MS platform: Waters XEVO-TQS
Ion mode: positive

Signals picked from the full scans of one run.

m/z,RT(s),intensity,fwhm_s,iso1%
103.778,174,2.0e6,9,-
134.134,174,1.9e6,23,-
160.519,175,3.3e6,63,-
131.764,175,3.1e6,23,-
143.932,175,2.7e6,15,-
140.666,175,2.7e6,5,-
183.060,175,2.6e6,8,-
143.548,175,2.5e6,16,-
88.344,175,2.3e6,12,-
132.789,175,2.0e6,5,-
184.469,175,1.8e6,12,-
116.010,176,4.5e6,148,-
123.567,176,3.5e6,46,-
97.246,176,2.9e6,15,-
184.405,176,2.9e6,66,-
178.898,176,2.5e6,6,-
138.617,176,1.9e6,6,-
176.528,176,1.8e6,10,-
88.279,177,3.1e6,6,-
131.893,177,3.1e6,7,-
74.382,177,3.0e6,83,-
124.336,177,2.9e6,15,-
133.814,177,2.8e6,14,-
145.405,177,2.5e6,11,-
177.425,178,3.9e6,62,-
55.809,178,3.2e6,32,-
167.051,178,3.0e6,9,-
182.804,178,2.9e6,13,-
133.878,178,2.6e6,16,-
99.935,178,2.5e6,7,-
98.334,178,2.0e6,8,-
113.064,179,2.9e6,17,-
96.733,179,2.6e6,13,-
84.757,179,2.4e6,19,-
96.669,179,2.4e6,12,-
155.844,179,2.3e6,13,-
161.479,180,3.8e6,59,-
124.272,180,3.2e6,30,-
170.957,180,2.8e6,6,-
113.128,180,2.5e6,19,-
156.740,180,2.3e6,8,-
162.056,180,2.2e6,15,-
115.690,181,3.0e6,79,-
141.307,181,2.7e6,13,-
56.257,181,2.5e6,25,-
106.084,181,2.0e6,7,-
55.873,182,3.0e6,23,-
161.735,182,2.6e6,8,-
55.616,182,2.6e6,8,-
218.985,182,2.3e6,18,-
88.215,182,2.2e6,39,-
144.252,182,2.2e6,22,-
130.676,182,2.2e6,20,-
132.981,182,1.9e6,18,-
143.804,183,3.7e6,78,-
149.120,183,3.6e6,106,-
219.049,183,3.0e6,71,-
56.001,183,2.7e6,30,-
199.198,183,2.7e6,19,-
141.243,183,2.6e6,9,-
55.681,183,2.6e6,5,-
133.622,183,2.5e6,12,-
159.366,183,2.4e6,31,-
185.046,183,1.8e6,9,-
279.370,184,3.6e6,70,-
279.434,184,3.4e6,29,-
133.045,184,3.0e6,10,-
129.715,184,2.8e6,14,-
118.444,184,2.7e6,12,-
129.779,184,2.5e6,18,-
149.376,184,2.3e6,9,-
130.932,184,2.3e6,15,-
156.484,184,2.1e6,7,-
133.878,184,2.0e6,13,-
157.253,185,3.0e6,39,-
132.021,185,2.8e6,18,-
96.861,185,2.6e6,41,-
97.310,185,2.5e6,11,-
130.163,185,2.4e6,20,-
182.612,185,2.4e6,5,-
99.871,185,2.3e6,5,-
182.740,185,2.1e6,12,-
133.109,185,2.0e6,11,-
170.829,185,1.9e6,9,-
116.266,186,3.5e6,39,-
132.277,186,2.6e6,9,-
177.553,186,2.5e6,9,-
218.857,186,2.2e6,6,-
201.183,186,2.1e6,10,-
162.184,186,2.1e6,14,-
55.937,187,3.7e6,115,-
61.253,187,3.7e6,125,-
144.060,187,2.8e6,53,-
162.248,187,2.8e6,7,-
182.996,187,2.3e6,23,-
134.198,187,2.3e6,10,-
145.341,187,2.3e6,12,-
104.226,187,2.0e6,8,-
131.636,187,2.0e6,19,-
100.064,188,3.5e6,9,-
87.703,188,3.0e6,37,-
99.999,188,2.7e6,20,-
146.814,188,2.2e6,8,-
85.333,188,2.2e6,15,-
113.192,188,2.1e6,8,-
97.502,188,2.1e6,8,-
130.227,189,3.0e6,9,-
115.562,189,2.6e6,12,-
184.917,189,2.5e6,9,-
99.359,189,2.5e6,10,-
144.316,189,2.4e6,23,-
96.733,189,1.9e6,8,-
165.450,190,3.5e6,29,-
156.740,190,3.1e6,26,-
115.626,190,2.9e6,19,-
199.326,190,2.9e6,75,-
140.730,191,3.1e6,24,-
156.932,191,2.7e6,7,-
130.099,191,2.4e6,15,-
121.582,191,2.2e6,5,-
166.987,191,2.2e6,4,-
85.013,192,3.5e6,49,-
98.334,192,3.0e6,31,-
73.485,192,2.9e6,63,-
160.070,192,2.7e6,12,-
142.459,192,2.6e6,17,-
138.937,192,2.1e6,18,-
155.908,192,1.7e6,4,-
85.205,193,3.3e6,56,-
143.676,193,2.4e6,19,-
131.060,193,2.0e6,12,-
99.679,193,1.7e6,9,-
97.118,194,2.3e6,20,-
97.246,194,2.2e6,9,-
84.693,194,2.2e6,29,-
184.725,194,1.9e6,9,-
134.262,194,1.9e6,8,-
149.055,196,4.3e6,22,-
127.858,196,4.3e6,23,-
176.592,196,3.5e6,130,-
85.269,196,3.2e6,37,-
160.006,196,3.0e6,8,-
55.745,196,2.5e6,14,-
74.894,196,1.9e6,7,-
112.744,196,1.9e6,10,-
130.868,197,2.5e6,9,-
279.498,197,2.4e6,6,-
113.128,197,2.3e6,7,-
166.026,197,2.1e6,12,-
219.305,197,2.1e6,12,-
115.498,197,2.0e6,10,-
183.509,198,3.7e6,51,-
161.927,198,2.7e6,20,-
104.098,198,2.5e6,11,-
55.681,198,2.5e6,9,-
161.863,198,2.0e6,13,-
149.248,199,3.6e6,86,-
129.011,199,3.2e6,14,-
132.213,199,2.8e6,45,-
140.666,199,2.4e6,21,-
97.566,199,2.4e6,13,-
114.986,199,2.3e6,5,-
141.435,199,2.2e6,10,-
156.420,199,2.1e6,8,-
124.272,200,2.9e6,9,-
171.277,200,2.8e6,7,-
96.989,200,2.8e6,8,-
100.192,200,2.5e6,17,-
156.868,200,2.3e6,9,-
87.575,200,2.2e6,45,-
182.804,200,2.1e6,5,-
143.932,201,3.8e6,20,-
143.996,201,3.1e6,15,-
105.827,201,2.8e6,10,-
171.021,201,2.3e6,8,-
157.125,201,2.3e6,17,-
125.937,201,2.0e6,9,-
134.198,201,1.8e6,8,-
131.893,202,3.4e6,32,-
112.872,202,2.9e6,24,-
119.084,202,2.8e6,6,-
183.124,202,2.4e6,18,-
101.024,202,2.0e6,6,-
102.177,202,1.9e6,12,-
278.602,203,3.6e6,36,-
133.045,203,3.0e6,23,-
84.757,203,2.8e6,20,-
165.962,203,2.6e6,24,-
55.809,203,2.4e6,11,-
134.006,203,2.4e6,11,-
219.113,203,2.4e6,21,-
133.814,203,1.9e6,10,-
150.464,204,3.3e6,57,-
148.543,204,2.9e6,38,-
113.192,204,2.6e6,8,-
133.942,204,2.4e6,20,-
131.188,204,2.4e6,8,-
106.276,204,2.3e6,5,-
132.853,204,1.9e6,6,-
144.637,205,3.7e6,41,-
131.700,205,2.9e6,11,-
144.124,205,2.9e6,19,-
145.341,205,2.8e6,13,-
143.356,205,2.5e6,10,-
124.336,205,2.4e6,18,-
141.307,205,2.2e6,9,-
131.124,205,2.0e6,10,-
123.503,206,2.3e6,18,-
138.809,206,2.3e6,17,-
218.857,207,2.8e6,21,-
162.056,207,2.5e6,16,-
139.193,207,2.4e6,13,-
132.021,207,2.3e6,20,-
171.149,207,2.3e6,33,-
143.548,207,2.1e6,7,-
85.910,207,1.8e6,7,-
198.750,208,3.7e6,33,-
165.898,208,3.1e6,8,-
134.070,208,2.6e6,14,-
200.415,208,2.5e6,22,-
161.992,208,2.4e6,8,-
218.665,208,2.4e6,8,-
85.846,208,1.8e6,6,-
183.060,209,3.0e6,7,-
60.484,209,2.8e6,22,-
218.985,209,2.7e6,13,-
88.279,209,2.5e6,16,-
134.134,209,2.2e6,19,-
130.227,210,2.4e6,22,-
97.566,210,2.1e6,8,-
167.243,210,1.9e6,15,-
113.320,210,1.9e6,13,-
101.024,210,1.9e6,9,-
143.868,211,4.0e6,34,-
97.694,211,3.7e6,39,-
219.241,211,2.4e6,7,-
87.639,211,2.4e6,19,-
144.252,212,3.8e6,19,-
218.793,212,2.8e6,24,-
157.189,212,2.4e6,24,-
132.341,212,2.2e6,4,-
121.646,213,3.8e6,14,-
199.454,213,3.6e6,38,-
116.266,213,2.8e6,61,-
85.269,213,2.6e6,17,-
166.090,213,2.6e6,22,-
166.923,213,2.4e6,12,-
218.921,214,3.4e6,20,-
120.941,214,2.6e6,21,-
156.676,214,2.6e6,33,-
142.523,214,2.4e6,12,-
141.435,214,2.3e6,7,-
166.987,214,2.0e6,9,-
106.148,215,2.7e6,12,-
113.256,215,2.6e6,29,-
97.118,215,2.5e6,11,-
156.548,215,2.4e6,13,-
140.602,215,2.3e6,21,-
132.789,215,2.3e6,16,-
171.213,215,2.3e6,15,-
142.459,216,2.5e6,13,-
139.065,216,2.4e6,10,-
132.149,217,3.5e6,69,-
161.607,217,2.3e6,15,-
112.808,218,2.6e6,17,-
156.996,218,2.4e6,8,-
130.932,218,2.4e6,13,-
139.129,219,2.3e6,14,-
85.013,220,3.5e6,15,-
129.907,220,2.4e6,13,-
278.538,220,2.3e6,11,-
181.459,220,2.2e6,12,-
97.182,220,2.0e6,6,-
138.745,220,1.9e6,8,-
218.921,221,4.2e6,13,-
99.359,221,3.0e6,26,-
131.957,221,2.8e6,126,-
84.565,221,2.3e6,11,-
121.198,221,1.8e6,11,-
165.898,222,2.9e6,7,-
170.765,222,2.8e6,9,-
113.000,222,2.7e6,13,-
115.498,222,2.6e6,15,-
131.636,222,1.9e6,11,-
88.151,223,3.9e6,84,-
218.729,223,2.9e6,13,-
167.051,223,2.7e6,19,-
198.622,223,2.2e6,12,-
99.807,224,4.1e6,8,-
125.809,224,2.2e6,8,-
133.109,224,2.0e6,8,-
144.252,224,1.7e6,9,-
199.198,225,4.0e6,75,-
56.065,225,3.1e6,56,-
61.317,225,2.5e6,6,-
140.538,225,2.5e6,9,-
182.868,225,2.2e6,20,-
157.189,225,2.2e6,4,-
124.272,226,3.3e6,51,-
141.243,226,3.2e6,14,-
84.757,226,3.1e6,22,-
132.277,226,3.0e6,19,-
130.163,226,2.9e6,25,-
138.617,227,3.1e6,16,-
103.970,227,2.8e6,5,-
149.312,227,2.5e6,24,-
142.395,227,2.4e6,27,-
130.740,227,1.8e6,9,-
121.134,228,3.6e6,10,-
143.676,228,3.1e6,38,-
55.616,228,2.6e6,22,-
183.316,228,2.3e6,8,-
138.937,228,2.1e6,22,-
166.730,228,1.9e6,8,-
143.932,229,3.9e6,20,-
115.690,229,3.2e6,29,-
132.085,229,3.0e6,118,-
97.566,229,2.8e6,19,-
87.767,229,2.7e6,17,-
113.192,229,2.2e6,11,-
133.814,229,2.0e6,7,-
183.188,230,3.1e6,25,-
159.366,230,2.8e6,23,-
120.941,230,2.8e6,26,-
129.843,230,2.6e6,20,-
96.669,230,2.5e6,10,-
185.046,230,2.3e6,9,-
122.350,230,2.1e6,4,-
279.434,231,3.3e6,17,-
86.230,231,2.8e6,13,-
139.001,231,2.7e6,21,-
99.935,231,2.6e6,18,-
130.996,231,2.6e6,15,-
112.744,231,2.2e6,8,-
131.316,231,2.1e6,10,-
143.740,232,3.8e6,31,-
98.334,232,3.7e6,16,-
96.925,232,2.9e6,11,-
143.420,232,2.8e6,14,-
157.317,232,2.2e6,11,-
121.198,232,2.2e6,7,-
183.124,232,2.1e6,6,-
171.213,233,3.1e6,10,-
127.602,233,3.0e6,17,-
144.060,233,2.9e6,30,-
142.523,233,2.8e6,12,-
84.629,233,2.5e6,13,-
132.021,233,2.4e6,11,-
100.192,233,2.3e6,8,-
133.173,233,2.3e6,9,-
165.706,233,2.3e6,12,-
105.763,233,1.9e6,7,-
171.021,233,1.8e6,4,-
162.312,234,4.1e6,5,-
88.023,234,3.4e6,73,-
88.215,234,2.4e6,6,-
171.085,234,2.3e6,6,-
160.070,234,2.3e6,14,-
85.654,234,1.9e6,10,-
85.974,235,3.3e6,30,-
141.050,235,2.8e6,4,-
124.336,235,2.5e6,11,-
180.435,235,2.4e6,9,-
202.912,235,2.1e6,10,-
202.272,236,6.1e6,18,-
202.080,236,5.7e6,16,-
201.951,236,5.0e6,20,-
201.823,236,4.5e6,20,-
202.400,236,4.2e6,24,-
87.639,236,3.4e6,11,-
88.087,236,2.7e6,8,-
218.985,236,2.5e6,11,-
86.038,236,2.5e6,10,-
85.782,236,1.9e6,15,-
202.336,237,4.7e6,19,-
115.754,237,4.0e6,78,-
87.703,237,4.0e6,19,-
201.695,237,3.6e6,13,-
202.528,237,3.5e6,16,-
166.923,237,2.8e6,18,-
202.144,238,5.2e6,14,-
202.464,238,4.2e6,20,-
55.809,238,3.6e6,65,-
121.262,238,2.9e6,7,-
166.026,238,2.8e6,18,-
112.872,238,2.6e6,6,-
129.971,238,2.1e6,25,-
85.910,238,2.0e6,16,-
139.321,238,1.9e6,7,-
201.887,239,5.7e6,19,-
202.208,239,5.4e6,19,-
124.208,239,4.8e6,21,-
302.102,239,4.5e6,4,-
301.846,239,3.7e6,9,-
87.895,239,3.2e6,89,-
138.873,239,3.0e6,25,-
148.543,239,2.8e6,19,-
85.846,239,2.8e6,11,-
56.257,239,2.8e6,21,-
167.115,239,2.6e6,9,-
